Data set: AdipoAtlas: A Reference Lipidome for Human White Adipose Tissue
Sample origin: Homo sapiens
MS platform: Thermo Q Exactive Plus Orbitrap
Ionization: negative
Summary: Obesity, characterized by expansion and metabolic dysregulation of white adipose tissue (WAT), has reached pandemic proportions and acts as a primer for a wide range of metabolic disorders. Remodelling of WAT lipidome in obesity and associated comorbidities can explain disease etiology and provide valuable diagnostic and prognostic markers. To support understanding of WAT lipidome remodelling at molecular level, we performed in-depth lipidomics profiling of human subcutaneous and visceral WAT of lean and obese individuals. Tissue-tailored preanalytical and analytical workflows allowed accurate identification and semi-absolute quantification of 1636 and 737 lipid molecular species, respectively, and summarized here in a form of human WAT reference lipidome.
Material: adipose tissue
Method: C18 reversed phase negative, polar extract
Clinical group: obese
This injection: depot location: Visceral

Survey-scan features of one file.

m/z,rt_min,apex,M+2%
125.873,5.39,7.8e4,-
206.972,5.40,8.0e5,-
207.836,5.40,6.4e4,-
288.936,5.43,9.9e4,-
271.228,5.48,9.8e4,-
337.205,5.52,6.3e5,-
405.193,5.52,7.6e4,-
328.098,5.52,6.6e4,-
307.195,5.53,7.8e4,-
358.260,5.54,5.8e4,-
388.253,5.59,7.2e4,-
356.924,5.59,5.0e4,-
134.865,5.62,7.3e5,-
362.247,5.62,7.7e4,-
167.836,5.62,7.4e4,-
372.275,5.63,4.7e5,-
598.854,5.63,4.3e4,-
288.936,5.64,9.9e4,-
242.943,5.65,1.0e6,-
387.156,5.69,1.3e5,-
243.953,5.69,5.7e4,-
169.833,5.70,5.9e4,-
178.978,5.73,1.1e6,-
206.972,5.73,7.5e5,-
396.891,5.74,8.2e4,-
134.865,5.76,7.2e5,-
288.936,5.82,1.1e5,-
388.343,5.85,4.9e4,-
540.330,5.86,5.0e5,-
608.318,5.86,7.0e4,-
590.346,5.86,5.7e4,-
206.972,5.87,7.3e5,-
509.288,5.93,1.7e5,-
381.231,5.95,3.2e5,4
134.865,5.98,7.6e5,-
232.764,5.98,7.0e4,-
354.114,5.99,4.0e4,-
134.865,6.01,7.6e5,-
271.228,6.05,1.1e5,-
299.259,6.06,1.1e5,-
206.972,6.09,7.2e5,-
255.233,6.09,6.5e4,-
234.761,6.11,5.8e4,-
288.936,6.13,1.1e5,-
572.384,6.14,4.9e4,-
574.393,6.15,2.0e5,-
641.377,6.15,9.4e4,-
709.365,6.16,4.2e4,-
575.396,6.17,4.1e4,-
425.258,6.18,1.5e5,-
288.936,6.19,1.0e5,-
178.978,6.21,1.1e6,-
573.390,6.22,7.0e5,-
473.282,6.22,1.9e5,-
360.275,6.22,7.5e4,-
567.349,6.22,4.3e4,-
206.972,6.26,7.9e5,-
134.865,6.28,7.9e5,-
469.284,6.28,7.7e4,-
485.337,6.31,7.0e4,-
608.318,6.32,3.5e5,-
676.305,6.32,1.6e5,-
744.293,6.32,6.8e4,-
269.212,6.33,5.8e4,-
364.262,6.34,1.3e5,30
374.291,6.34,7.1e5,2
670.288,6.34,4.5e4,-
542.336,6.35,1.3e5,-
687.411,6.35,1.0e5,-
530.301,6.35,6.1e4,-
513.310,6.35,5.3e4,-
609.321,6.36,9.7e4,-
598.289,6.36,4.4e4,-
288.936,6.37,9.6e4,-
172.958,6.38,5.2e4,-
281.248,6.38,5.0e4,-
178.977,6.40,1.0e6,-
391.225,6.41,3.7e5,-
459.212,6.41,4.3e4,-
452.278,6.41,7.3e4,-
178.977,6.45,1.0e6,-
480.309,6.48,1.1e5,-
351.221,6.49,5.3e4,-
363.221,6.50,8.1e4,-
631.348,6.53,7.3e4,-
771.335,6.54,5.9e4,-
641.377,6.55,5.2e5,6
321.210,6.55,3.3e5,4
709.365,6.55,2.4e5,-
563.361,6.55,8.8e4,41
703.348,6.55,7.2e4,-
839.322,6.55,4.1e4,-
777.352,6.56,9.9e4,-
699.336,6.56,5.3e4,25
572.384,6.57,2.8e5,-
389.198,6.57,4.9e4,-
513.368,6.57,4.9e4,-
206.972,6.59,7.9e5,-
372.275,6.60,8.6e4,-
288.936,6.61,8.6e4,-
566.346,6.63,6.8e5,5
845.339,6.63,4.7e4,-
634.333,6.64,8.6e4,-
702.321,6.64,4.0e4,-
417.241,6.66,1.6e5,-
485.337,6.66,4.3e5,4
553.325,6.66,5.3e4,-
386.291,6.73,3.6e5,-
478.294,6.73,1.4e5,-
376.262,6.73,7.0e4,-
387.294,6.76,8.0e4,-
178.978,6.85,9.4e5,-
134.865,6.85,8.4e5,-
288.936,6.88,1.1e5,-
304.914,6.89,2.3e5,-
395.247,6.92,4.5e4,-
148.950,6.93,6.2e4,-
271.228,6.95,8.0e4,-
729.422,6.95,4.1e4,-
243.953,6.96,5.2e4,-
301.217,7.02,2.0e5,-
387.156,7.05,6.9e4,-
498.916,7.05,4.5e4,-
242.943,7.05,1.1e6,-
178.978,7.08,8.9e5,-
524.336,7.08,2.2e5,-
525.339,7.12,5.8e4,-
520.849,7.12,5.3e4,-
436.283,7.17,2.9e5,-
288.937,7.17,1.1e5,-
653.406,7.26,2.7e5,9
406.145,7.26,6.4e4,-
411.197,7.26,4.2e4,-
277.217,7.28,8.7e4,-
526.351,7.29,7.0e4,-
134.865,7.32,8.9e5,-
390.268,7.33,4.5e4,-
297.243,7.37,5.8e4,-
693.394,7.39,5.1e4,-
560.886,7.39,4.4e4,-
489.277,7.39,4.2e4,-
424.912,7.41,6.8e4,-
655.422,7.42,9.0e5,10
701.427,7.42,1.9e5,-
691.398,7.42,1.9e5,-
718.417,7.42,4.4e4,-
440.889,7.48,2.0e5,-
462.299,7.48,8.5e4,-
339.233,7.48,5.6e4,-
388.307,7.48,4.9e4,-
656.885,7.49,4.4e4,-
372.901,7.50,1.4e5,-
364.938,7.50,4.1e4,-
365.237,7.51,4.5e4,-
508.876,7.54,1.5e5,-
530.867,7.54,6.1e4,-
178.978,7.55,7.8e5,-
583.256,7.55,7.2e4,-
370.887,7.55,6.1e4,-
492.899,7.55,5.5e4,-
588.837,7.55,4.1e4,-
216.937,7.56,5.9e4,-
344.281,7.56,5.0e4,-
134.865,7.57,8.6e5,-
146.966,7.57,1.1e5,-
644.851,7.57,6.7e4,-
302.899,7.57,5.2e4,-
514.893,7.58,2.8e5,-
572.852,7.58,6.0e4,-
712.839,7.58,4.4e4,-
288.936,7.59,1.1e5,-
436.877,7.59,1.0e5,-
259.934,7.59,5.8e4,-
582.881,7.60,1.7e5,-
576.864,7.60,1.2e5,-
395.908,7.60,4.7e4,-
402.885,7.60,4.4e4,-
310.931,7.61,6.8e5,-
504.864,7.61,8.2e4,-
452.862,7.61,6.1e4,-
650.868,7.62,8.0e4,-
356.924,7.62,5.4e4,-
242.943,7.62,1.2e6,-
462.879,7.62,6.9e4,-
352.912,7.62,5.6e4,-
299.259,7.63,4.7e4,-
598.855,7.64,4.9e4,-
333.938,7.65,6.0e4,-
438.874,7.65,4.2e4,-
134.865,7.68,9.2e5,-
356.130,7.74,1.2e5,-
361.181,7.75,6.2e4,-
389.176,7.75,4.7e4,-
561.122,7.76,4.7e4,-
227.202,7.81,6.3e4,-
134.865,7.85,8.9e5,-
525.178,7.86,4.5e4,-
457.191,7.87,4.4e4,-
463.208,7.88,7.4e4,-
395.220,7.88,1.2e5,-
